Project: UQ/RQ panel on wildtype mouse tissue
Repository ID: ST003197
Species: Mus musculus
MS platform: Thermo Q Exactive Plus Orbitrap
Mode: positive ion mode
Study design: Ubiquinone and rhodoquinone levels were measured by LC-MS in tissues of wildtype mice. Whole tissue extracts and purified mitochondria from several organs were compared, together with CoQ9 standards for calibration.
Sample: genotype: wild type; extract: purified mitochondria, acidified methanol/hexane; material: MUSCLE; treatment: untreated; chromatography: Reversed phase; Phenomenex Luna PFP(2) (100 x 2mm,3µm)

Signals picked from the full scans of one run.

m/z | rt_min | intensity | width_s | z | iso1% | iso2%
620.431 | 2.59 | 1.3e4 | 1 | - | - | -
816.713 | 2.60 | 1.8e4 | 24 | - | - | -
832.589 | 2.60 | 1.5e4 | 3 | - | - | -
813.524 | 2.61 | 2.0e4 | 8 | - | - | -
628.504 | 2.61 | 1.3e4 | 6 | - | - | -
733.558 | 2.61 | 1.3e4 | 6 | - | - | -
736.574 | 2.61 | 1.3e4 | 4 | - | - | -
720.569 | 2.62 | 1.4e4 | 7 | - | - | -
830.561 | 2.62 | 1.5e4 | 5 | - | - | -
872.726 | 2.62 | 1.5e4 | 3 | - | - | -
620.514 | 2.62 | 4.6e4 | 3 | - | - | -
784.584 | 2.62 | 3.1e4 | 5 | 1 | 42 | -
809.588 | 2.62 | 2.6e4 | 5 | - | - | -
746.595 | 2.62 | 1.4e4 | 3 | - | - | -
811.599 | 2.63 | 2.0e4 | 5 | - | - | -
804.556 | 2.63 | 2.0e4 | 4 | - | - | -
929.777 | 2.63 | 2.9e4 | 7 | 1 | 31 | -
780.557 | 2.63 | 1.5e4 | 5 | - | - | -
828.549 | 2.63 | 2.9e4 | 4 | 1 | 48 | -
901.746 | 2.63 | 2.2e4 | 7 | - | - | -
954.790 | 2.63 | 2.1e4 | 9 | 1 | 65 | -
886.766 | 2.63 | 1.7e4 | 4 | 1 | 44 | -
856.581 | 2.63 | 1.4e4 | 3 | - | - | -
810.597 | 2.63 | 4.1e4 | 6 | - | - | -
832.584 | 2.63 | 1.9e4 | 5 | - | - | -
787.597 | 2.63 | 1.8e4 | 5 | - | - | -
814.526 | 2.63 | 1.7e4 | 7 | - | - | -
771.514 | 2.63 | 1.3e4 | 9 | - | - | -
756.552 | 2.64 | 2.2e4 | 4 | - | - | -
812.506 | 2.64 | 3.8e4 | 8 | - | - | -
789.626 | 2.64 | 2.9e4 | 8 | - | - | -
840.564 | 2.64 | 1.3e4 | 2 | - | - | -
769.557 | 2.65 | 1.2e4 | 1 | - | - | -
746.581 | 2.65 | 1.3e4 | 7 | - | - | -
837.532 | 2.66 | 1.4e4 | 2 | - | - | -
769.568 | 2.66 | 1.2e4 | 1 | - | - | -
769.570 | 2.70 | 1.3e4 | 1 | - | - | -
840.567 | 2.70 | 1.4e4 | 9 | - | - | -
837.540 | 2.70 | 1.6e4 | 17 | - | - | -
814.542 | 2.70 | 1.4e4 | 5 | - | - | -
752.548 | 2.72 | 1.3e4 | 3 | - | - | -
832.588 | 2.72 | 1.2e4 | 3 | - | - | -
767.565 | 2.75 | 1.5e4 | 1 | - | - | -
769.568 | 2.76 | 1.2e4 | 1 | - | - | -
611.186 | 2.83 | 1.3e4 | 100 | - | - | -
628.506 | 2.86 | 1.2e4 | 6 | - | - | -
816.711 | 2.88 | 1.5e4 | 5 | - | - | -
814.540 | 2.89 | 1.3e4 | 4 | - | - | -
846.618 | 2.91 | 1.5e4 | 32 | - | - | -
750.535 | 2.92 | 1.4e4 | 9 | - | - | -
818.600 | 2.93 | 1.4e4 | 2 | - | - | -
840.568 | 2.93 | 1.2e4 | 7 | - | - | -
752.545 | 2.94 | 1.4e4 | 6 | - | - | -
628.507 | 2.95 | 1.2e4 | 3 | - | - | -
816.714 | 2.98 | 1.4e4 | 46 | - | - | -
812.515 | 2.98 | 2.3e4 | 53 | - | - | -
752.535 | 3.16 | 1.3e4 | 13 | - | - | -
752.543 | 3.58 | 1.5e4 | 22 | - | - | -
813.530 | 3.83 | 1.6e4 | 62 | - | - | -
836.536 | 3.84 | 3.5e4 | 197 | - | - | -
814.674 | 3.90 | 1.5e4 | 8 | - | - | -
748.534 | 3.90 | 1.3e4 | 5 | - | - | -
828.545 | 3.91 | 4.4e4 | 6 | 1 | 81 | -
634.540 | 3.91 | 2.0e4 | 3 | - | - | -
831.575 | 3.91 | 2.0e4 | 6 | - | - | -
652.541 | 3.91 | 1.6e4 | 5 | 1 | 61 | 69
658.514 | 3.91 | 1.4e4 | 4 | - | - | -
832.582 | 3.92 | 4.7e4 | 5 | - | - | -
804.554 | 3.92 | 3.7e4 | 3 | 1 | 49 | -
856.584 | 3.92 | 3.7e4 | 4 | - | - | -
858.712 | 3.92 | 3.2e4 | 7 | 1 | 61 | -
870.706 | 3.92 | 2.9e4 | 9 | 1 | 60 | -
894.703 | 3.92 | 2.7e4 | 6 | 1 | 52 | 49
844.693 | 3.92 | 2.6e4 | 4 | - | - | -
754.546 | 3.92 | 2.3e4 | 12 | 1 | 40 | -
736.588 | 3.92 | 2.2e4 | 4 | - | - | -
884.743 | 3.92 | 2.1e4 | 7 | 1 | 60 | -
924.744 | 3.92 | 1.9e4 | 4 | - | - | -
978.795 | 3.92 | 1.9e4 | 9 | 1 | 71 | 43
940.774 | 3.92 | 1.7e4 | 5 | 1 | 74 | -
977.775 | 3.92 | 1.6e4 | 3 | - | - | -
976.771 | 3.92 | 1.6e4 | 4 | - | - | -
614.366 | 3.92 | 1.5e4 | 3 | - | - | -
912.775 | 3.92 | 1.5e4 | 8 | 1 | 66 | -
818.464 | 3.92 | 1.4e4 | 4 | - | - | -
948.743 | 3.92 | 1.3e4 | 4 | - | - | -
926.762 | 3.93 | 4.6e4 | 11 | 1 | 70 | -
780.556 | 3.93 | 4.5e4 | 5 | 1 | 44 | -
886.765 | 3.93 | 4.4e4 | 10 | 1 | 60 | 32
950.756 | 3.93 | 3.8e4 | 4 | 1 | 62 | -
874.740 | 3.93 | 3.2e4 | 3 | - | - | -
922.725 | 3.93 | 2.7e4 | 4 | - | - | -
813.678 | 3.93 | 2.7e4 | 14 | - | - | -
952.773 | 3.93 | 2.5e4 | 5 | 1 | 66 | -
833.596 | 3.93 | 2.4e4 | 5 | - | - | -
914.767 | 3.93 | 2.2e4 | 10 | 1 | 66 | -
898.742 | 3.93 | 1.6e4 | 4 | 1 | 88 | -
813.685 | 3.94 | 2.8e4 | 13 | - | - | -
818.598 | 3.94 | 2.7e4 | 21 | - | - | -
820.608 | 3.94 | 2.0e4 | 4 | - | - | -
771.504 | 3.94 | 1.9e4 | 9 | - | - | -
689.520 | 3.94 | 1.4e4 | 4 | - | - | -
749.531 | 3.95 | 3.4e4 | 18 | - | - | -
603.539 | 3.96 | 2.3e4 | 17 | 1 | 44 | -
837.531 | 3.97 | 2.9e4 | 9 | - | - | -
627.540 | 3.97 | 2.3e4 | 15 | - | - | -
874.714 | 3.98 | 1.8e4 | 4 | - | - | -
745.580 | 3.98 | 1.6e4 | 4 | - | - | -
721.564 | 3.98 | 1.4e4 | 7 | - | - | -
793.569 | 3.99 | 4.7e4 | 12 | - | - | -
768.559 | 3.99 | 4.0e4 | 16 | - | - | -
750.539 | 3.99 | 3.8e4 | 15 | - | - | -
605.550 | 3.99 | 3.5e4 | 19 | 1 | 41 | -
795.583 | 3.99 | 3.1e4 | 14 | - | - | -
846.620 | 3.99 | 2.3e4 | 18 | - | - | -
796.558 | 3.99 | 2.2e4 | 6 | - | - | -
819.604 | 3.99 | 1.3e4 | 20 | - | - | -
797.533 | 3.99 | 1.3e4 | 6 | - | - | -
762.499 | 4.00 | 3.9e4 | 7 | - | - | -
791.565 | 4.00 | 3.2e4 | 63 | - | - | -
740.547 | 4.00 | 3.2e4 | 26 | - | - | -
614.491 | 4.00 | 3.2e4 | 4 | - | - | -
763.485 | 4.00 | 2.6e4 | 4 | - | - | -
736.568 | 4.00 | 2.1e4 | 4 | - | - | -
832.604 | 4.00 | 1.9e4 | 4 | - | - | -
820.595 | 4.00 | 1.5e4 | 4 | - | - | -
720.563 | 4.01 | 2.8e4 | 8 | - | - | -
747.503 | 4.01 | 1.8e4 | 9 | - | - | -
769.564 | 4.02 | 1.8e4 | 15 | - | - | -
710.508 | 4.02 | 1.4e4 | 10 | - | - | -
764.538 | 4.03 | 4.7e4 | 6 | - | - | -
778.576 | 4.03 | 3.2e4 | 17 | - | - | -
703.546 | 4.03 | 3.1e4 | 20 | - | - | -
748.524 | 4.03 | 2.6e4 | 6 | - | - | -
779.589 | 4.03 | 2.1e4 | 11 | - | - | -
741.545 | 4.03 | 1.5e4 | 6 | - | - | -
704.530 | 4.04 | 2.4e4 | 12 | - | - | -
692.404 | 4.04 | 2.3e4 | 4 | - | - | -
718.551 | 4.04 | 2.2e4 | 13 | - | - | -
615.483 | 4.04 | 1.7e4 | 6 | - | - | -
927.773 | 4.04 | 1.5e4 | 4 | - | - | -
622.446 | 4.04 | 1.2e4 | 4 | - | - | -
746.588 | 4.05 | 2.7e4 | 9 | - | - | -
724.525 | 4.05 | 2.6e4 | 15 | 1 | 61 | -
674.518 | 4.05 | 2.4e4 | 4 | - | - | -
605.401 | 4.05 | 1.8e4 | 6 | - | - | -
682.495 | 4.05 | 1.6e4 | 4 | - | - | -
874.757 | 4.05 | 1.5e4 | 4 | - | - | -
632.476 | 4.05 | 1.5e4 | 5 | - | - | -
870.691 | 4.06 | 1.8e4 | 5 | - | - | -
636.471 | 4.06 | 1.7e4 | 5 | - | - | -
996.628 | 4.06 | 1.2e4 | 5 | - | - | -
626.505 | 4.07 | 2.2e4 | 6 | - | - | -
938.458 | 4.07 | 2.1e4 | 7 | 1 | 42 | -
852.423 | 4.07 | 1.4e4 | 7 | - | - | -
833.440 | 4.08 | 3.2e4 | 11 | 1 | 67 | -
643.377 | 4.08 | 1.2e4 | 4 | - | - | -
603.529 | 4.09 | 3.0e4 | 4 | - | - | -
784.591 | 4.09 | 2.9e4 | 4 | - | - | -
742.554 | 4.09 | 2.4e4 | 14 | - | - | -
669.421 | 4.09 | 1.9e4 | 6 | - | - | -
864.508 | 4.09 | 1.7e4 | 3 | - | - | -
952.583 | 4.09 | 1.3e4 | 9 | - | - | -
679.486 | 4.10 | 4.8e4 | 16 | - | - | -
789.500 | 4.10 | 3.5e4 | 2 | - | - | -
748.540 | 4.10 | 2.8e4 | 5 | - | - | -
696.527 | 4.10 | 2.4e4 | 6 | - | - | -
839.518 | 4.10 | 2.0e4 | 6 | - | - | -
847.626 | 4.10 | 1.4e4 | 17 | - | - | -
618.420 | 4.11 | 2.6e4 | 5 | - | - | -
633.479 | 4.11 | 2.2e4 | 4 | - | - | -
785.580 | 4.11 | 1.6e4 | 6 | - | - | -
666.460 | 4.11 | 1.5e4 | 9 | - | - | -
691.527 | 4.11 | 1.4e4 | 3 | - | - | -
721.483 | 4.12 | 3.4e4 | 5 | - | - | -
795.442 | 4.12 | 2.4e4 | 6 | - | - | -
804.616 | 4.12 | 2.3e4 | 7 | - | - | -
920.708 | 4.12 | 2.3e4 | 14 | - | - | -
895.727 | 4.12 | 2.1e4 | 6 | - | - | -
828.625 | 4.12 | 1.3e4 | 3 | - | - | -
621.446 | 4.13 | 4.9e4 | 12 | 1 | 34 | -
878.505 | 4.13 | 4.9e4 | 7 | 1 | 56 | -
616.459 | 4.13 | 4.8e4 | 13 | - | - | -
774.601 | 4.13 | 3.8e4 | 19 | - | - | -
659.505 | 4.13 | 3.7e4 | 10 | - | - | -
876.667 | 4.13 | 2.8e4 | 14 | - | - | -
775.592 | 4.13 | 2.2e4 | 10 | - | - | -
638.656 | 4.13 | 2.2e4 | 10 | - | - | -
675.502 | 4.13 | 2.0e4 | 10 | - | - | -
874.631 | 4.13 | 1.9e4 | 4 | - | - | -
637.391 | 4.13 | 1.5e4 | 9 | - | - | -
727.562 | 4.13 | 1.2e4 | 5 | - | - | -
713.059 | 4.13 | 1.2e4 | 26 | - | - | -
722.040 | 4.13 | 1.2e4 | 7 | - | - | -
868.677 | 4.14 | 2.1e4 | 4 | - | - | -
650.489 | 4.14 | 2.0e4 | 2 | - | - | -
753.497 | 4.14 | 1.9e4 | 4 | - | - | -
798.538 | 4.14 | 1.7e4 | 7 | - | - | -
741.554 | 4.14 | 1.7e4 | 17 | - | - | -
848.621 | 4.14 | 1.5e4 | 6 | - | - | -
669.515 | 4.14 | 1.4e4 | 5 | - | - | -
755.549 | 4.14 | 1.4e4 | 9 | - | - | -
924.656 | 4.14 | 1.4e4 | 3 | - | - | -
710.592 | 4.15 | 2.3e4 | 6 | - | - | -
808.600 | 4.15 | 2.2e4 | 4 | - | - | -
844.625 | 4.15 | 1.8e4 | 6 | - | - | -
853.611 | 4.15 | 1.8e4 | 4 | - | - | -
855.608 | 4.15 | 1.3e4 | 5 | - | - | -
707.517 | 4.16 | 3.8e4 | 4 | - | - | -
610.501 | 4.16 | 3.7e4 | 8 | - | - | -
670.519 | 4.16 | 3.3e4 | 7 | - | - | -
818.614 | 4.16 | 2.9e4 | 17 | - | - | -
702.406 | 4.16 | 2.1e4 | 8 | - | - | -
816.634 | 4.16 | 2.0e4 | 5 | - | - | -
624.476 | 4.16 | 1.7e4 | 9 | 1 | 51 | -
685.202 | 4.16 | 1.3e4 | 4 | - | - | -
714.546 | 4.17 | 4.0e4 | 9 | - | - | -
812.649 | 4.17 | 3.7e4 | 7 | - | - | -
745.571 | 4.17 | 3.6e4 | 7 | - | - | -
684.571 | 4.17 | 3.3e4 | 6 | - | - | -
840.643 | 4.17 | 2.8e4 | 2 | - | - | -
775.599 | 4.17 | 2.5e4 | 9 | - | - | -
710.483 | 4.17 | 2.3e4 | 4 | - | - | -
607.476 | 4.17 | 2.1e4 | 9 | - | - | -
653.528 | 4.17 | 1.8e4 | 4 | - | - | -
632.638 | 4.17 | 1.3e4 | 10 | - | - | -
711.586 | 4.17 | 1.3e4 | 5 | - | - | -
940.527 | 4.18 | 1.2e4 | 3 | - | - | -
781.090 | 4.19 | 4.2e4 | 13 | 2 | 69 | -
832.641 | 4.19 | 3.8e4 | 14 | - | - | -
968.687 | 4.19 | 1.8e4 | 6 | - | - | -
649.501 | 4.20 | 4.1e4 | 7 | - | - | -
635.989 | 4.20 | 4.0e4 | 13 | - | - | -
606.973 | 4.20 | 3.8e4 | 12 | - | - | -
615.476 | 4.20 | 3.4e4 | 10 | - | - | -
697.517 | 4.20 | 3.4e4 | 11 | - | - | -
630.481 | 4.20 | 3.0e4 | 10 | - | - | -
708.033 | 4.20 | 2.6e4 | 4 | - | - | -
839.122 | 4.20 | 2.6e4 | 8 | - | - | -
854.584 | 4.20 | 2.3e4 | 25 | - | - | -
837.628 | 4.20 | 2.2e4 | 6 | - | - | -
805.591 | 4.20 | 1.8e4 | 7 | - | - | -
641.469 | 4.20 | 1.7e4 | 12 | - | - | -
666.445 | 4.20 | 1.4e4 | 4 | - | - | -
620.965 | 4.20 | 1.3e4 | 10 | - | - | -
705.499 | 4.21 | 3.2e4 | 9 | - | - | -
737.049 | 4.21 | 2.9e4 | 9 | - | - | -
608.480 | 4.21 | 2.9e4 | 10 | 1 | 41 | -
636.499 | 4.21 | 2.9e4 | 7 | - | - | -
675.513 | 4.21 | 2.5e4 | 4 | - | - | -
895.699 | 4.21 | 2.1e4 | 4 | - | - | -
835.575 | 4.21 | 1.9e4 | 6 | - | - | -
972.710 | 4.21 | 1.8e4 | 8 | - | - | -
875.646 | 4.21 | 1.7e4 | 5 | - | - | -
664.002 | 4.21 | 1.6e4 | 8 | - | - | -
679.006 | 4.21 | 1.6e4 | 12 | - | - | -
922.718 | 4.21 | 1.6e4 | 13 | - | - | -
701.545 | 4.22 | 4.1e4 | 14 | - | - | -
852.625 | 4.22 | 3.8e4 | 13 | - | - | -
692.531 | 4.22 | 3.6e4 | 21 | 2 | 52 | -
718.567 | 4.22 | 3.2e4 | 5 | - | - | -
631.464 | 4.22 | 2.6e4 | 10 | - | - | -
666.570 | 4.22 | 2.6e4 | 4 | - | - | -
801.605 | 4.22 | 2.5e4 | 7 | - | - | -
715.550 | 4.22 | 2.5e4 | 12 | - | - | -
939.508 | 4.22 | 2.4e4 | 6 | - | - | -
721.473 | 4.22 | 2.3e4 | 6 | - | - | -
861.652 | 4.22 | 2.2e4 | 8 | 1 | 81 | -
905.670 | 4.22 | 1.9e4 | 10 | - | - | -
641.549 | 4.22 | 1.8e4 | 9 | - | - | -
651.401 | 4.22 | 1.5e4 | 2 | - | - | -
923.617 | 4.22 | 1.4e4 | 7 | - | - | -
786.598 | 4.23 | 4.9e4 | 7 | - | - | -
742.568 | 4.23 | 4.5e4 | 10 | 1 | 76 | -
816.644 | 4.23 | 3.7e4 | 10 | - | - | -
956.739 | 4.23 | 3.7e4 | 10 | - | - | -
879.283 | 4.23 | 3.5e4 | 10 | - | - | -
729.556 | 4.23 | 3.4e4 | 12 | - | - | -
792.579 | 4.23 | 3.4e4 | 7 | - | - | -
776.588 | 4.23 | 3.4e4 | 14 | - | - | -
632.622 | 4.23 | 3.4e4 | 2 | - | - | -
810.568 | 4.23 | 3.3e4 | 6 | - | - | -
881.641 | 4.23 | 3.3e4 | 7 | - | - | -
830.628 | 4.23 | 3.2e4 | 10 | - | - | -
733.562 | 4.23 | 3.2e4 | 26 | - | - | -
846.635 | 4.23 | 3.1e4 | 12 | - | - | -
904.701 | 4.23 | 3.0e4 | 9 | - | - | -
789.472 | 4.23 | 2.8e4 | 10 | - | - | -
952.705 | 4.23 | 2.7e4 | 7 | - | - | -
837.610 | 4.23 | 2.6e4 | 6 | - | - | -
818.452 | 4.23 | 2.6e4 | 12 | - | - | -
779.585 | 4.23 | 2.6e4 | 9 | - | - | -
968.674 | 4.23 | 2.4e4 | 6 | 1 | 71 | -
755.575 | 4.23 | 2.4e4 | 6 | - | - | -
767.527 | 4.23 | 2.4e4 | 4 | - | - | -
845.634 | 4.23 | 2.3e4 | 14 | - | - | -
861.497 | 4.23 | 2.2e4 | 17 | - | - | -
682.571 | 4.23 | 2.2e4 | 9 | - | - | -
950.628 | 4.23 | 2.0e4 | 4 | - | - | -
666.457 | 4.23 | 2.0e4 | 4 | - | - | -
879.620 | 4.23 | 1.9e4 | 3 | - | - | -
699.404 | 4.23 | 1.7e4 | 13 | - | - | -
783.569 | 4.23 | 1.6e4 | 4 | - | - | -
948.720 | 4.23 | 1.6e4 | 7 | - | - | -
995.666 | 4.23 | 1.5e4 | 6 | - | - | -
757.456 | 4.23 | 1.3e4 | 10 | - | - | -
840.664 | 4.24 | 3.9e4 | 7 | - | - | -
756.589 | 4.24 | 3.4e4 | 4 | - | - | -
703.556 | 4.24 | 3.3e4 | 3 | - | - | -
912.724 | 4.24 | 3.3e4 | 10 | - | - | -
741.565 | 4.24 | 3.2e4 | 7 | - | - | -
770.610 | 4.24 | 3.2e4 | 13 | - | - | -
683.513 | 4.24 | 2.8e4 | 7 | - | - | -
920.722 | 4.24 | 2.8e4 | 4 | - | - | -
860.671 | 4.24 | 2.7e4 | 5 | - | - | -
737.550 | 4.24 | 2.6e4 | 10 | - | - | -
604.535 | 4.24 | 2.5e4 | 6 | - | - | -
881.292 | 4.24 | 2.5e4 | 9 | - | - | -
753.486 | 4.24 | 2.4e4 | 4 | - | - | -
604.970 | 4.24 | 2.4e4 | 12 | - | - | -
649.985 | 4.24 | 1.7e4 | 9 | - | - | -
943.708 | 4.24 | 1.7e4 | 5 | - | - | -
910.167 | 4.24 | 1.6e4 | 9 | - | - | -
616.587 | 4.24 | 1.6e4 | 10 | - | - | -
861.637 | 4.24 | 1.5e4 | 8 | - | - | -
951.668 | 4.24 | 1.4e4 | 9 | - | - | -
753.628 | 4.24 | 1.2e4 | 6 | - | - | -
684.561 | 4.25 | 4.6e4 | 4 | - | - | -
610.512 | 4.25 | 3.9e4 | 5 | 1 | 59 | -
820.615 | 4.25 | 3.4e4 | 12 | 1 | 46 | -
699.517 | 4.25 | 3.1e4 | 9 | - | - | -
676.527 | 4.25 | 3.0e4 | 4 | - | - | -
713.550 | 4.25 | 2.8e4 | 5 | - | - | -
771.584 | 4.25 | 2.8e4 | 5 | - | - | -
790.603 | 4.25 | 2.7e4 | 6 | - | - | -
757.595 | 4.25 | 2.7e4 | 5 | - | - | -
710.604 | 4.25 | 2.5e4 | 4 | - | - | -
908.684 | 4.25 | 2.3e4 | 6 | - | - | -
627.486 | 4.25 | 2.3e4 | 10 | - | - | -
992.726 | 4.25 | 2.0e4 | 4 | - | - | -
970.711 | 4.25 | 1.9e4 | 7 | - | - | -
727.563 | 4.25 | 1.8e4 | 4 | - | - | -
930.687 | 4.25 | 1.7e4 | 9 | - | - | -
859.651 | 4.25 | 1.7e4 | 9 | - | - | -
862.636 | 4.25 | 1.6e4 | 9 | - | - | -
958.711 | 4.25 | 1.3e4 | 7 | - | - | -
882.283 | 4.25 | 1.2e4 | 9 | - | - | -
880.641 | 4.26 | 5.0e4 | 11 | - | - | -
669.420 | 4.26 | 4.6e4 | 9 | - | - | -
652.550 | 4.26 | 4.2e4 | 9 | - | - | -
867.677 | 4.26 | 3.7e4 | 4 | - | - | -
884.691 | 4.26 | 3.7e4 | 9 | - | - | -
655.376 | 4.26 | 3.6e4 | 12 | - | - | -
990.679 | 4.26 | 2.4e4 | 7 | 1 | 76 | -
858.676 | 4.26 | 2.2e4 | 4 | - | - | -
831.631 | 4.26 | 2.2e4 | 9 | - | - | -
886.681 | 4.26 | 2.1e4 | 5 | - | - | -
902.663 | 4.26 | 2.0e4 | 7 | - | - | -
819.603 | 4.26 | 2.0e4 | 9 | - | - | -
687.398 | 4.26 | 2.0e4 | 12 | - | - | -
897.176 | 4.26 | 1.7e4 | 4 | - | - | -
762.562 | 4.26 | 1.7e4 | 5 | - | - | -
743.438 | 4.26 | 1.6e4 | 5 | - | - | -
739.619 | 4.26 | 1.4e4 | 4 | - | - | -
846.646 | 4.28 | 4.4e4 | 2 | - | - | -
844.624 | 4.28 | 3.0e4 | 8 | - | - | -
714.563 | 4.28 | 2.8e4 | 2 | - | - | -
643.362 | 4.28 | 2.6e4 | 8 | - | - | -
795.086 | 4.28 | 1.9e4 | 10 | - | - | -
959.686 | 4.28 | 1.4e4 | 4 | - | - | -
698.017 | 4.28 | 1.2e4 | 9 | - | - | -
692.034 | 4.29 | 4.5e4 | 10 | - | - | -
622.548 | 4.29 | 3.4e4 | 6 | - | - | -
796.655 | 4.29 | 3.3e4 | 7 | - | - | -
841.660 | 4.29 | 3.0e4 | 7 | - | - | -
636.542 | 4.29 | 2.9e4 | 4 | - | - | -
879.605 | 4.29 | 2.5e4 | 6 | - | - | -
848.646 | 4.29 | 2.5e4 | 10 | - | - | -
813.638 | 4.29 | 2.4e4 | 6 | - | - | -
781.626 | 4.29 | 2.2e4 | 6 | - | - | -
819.593 | 4.29 | 1.9e4 | 6 | - | - | -
742.063 | 4.29 | 1.5e4 | 6 | - | - | -
629.517 | 4.30 | 3.0e4 | 6 | - | - | -
620.514 | 4.30 | 3.0e4 | 4 | - | - | -
893.714 | 4.30 | 2.8e4 | 6 | - | - | -
881.134 | 4.30 | 2.8e4 | 7 | - | - | -
605.403 | 4.30 | 2.5e4 | 7 | - | - | -
627.500 | 4.30 | 2.3e4 | 8 | - | - | -
721.570 | 4.30 | 2.2e4 | 4 | - | - | -
743.419 | 4.30 | 1.9e4 | 5 | - | - | -
909.686 | 4.31 | 4.4e4 | 6 | 1 | 71 | -
787.455 | 4.31 | 3.5e4 | 4 | - | - | -
911.716 | 4.31 | 3.1e4 | 6 | - | - | -
938.711 | 4.31 | 2.7e4 | 8 | - | - | -
680.582 | 4.31 | 2.5e4 | 4 | - | - | -
859.664 | 4.31 | 2.5e4 | 14 | - | - | -
926.689 | 4.31 | 2.2e4 | 7 | - | - | -
751.060 | 4.31 | 1.6e4 | 14 | - | - | -
625.559 | 4.31 | 1.6e4 | 9 | - | - | -
698.030 | 4.31 | 1.6e4 | 5 | - | - | -
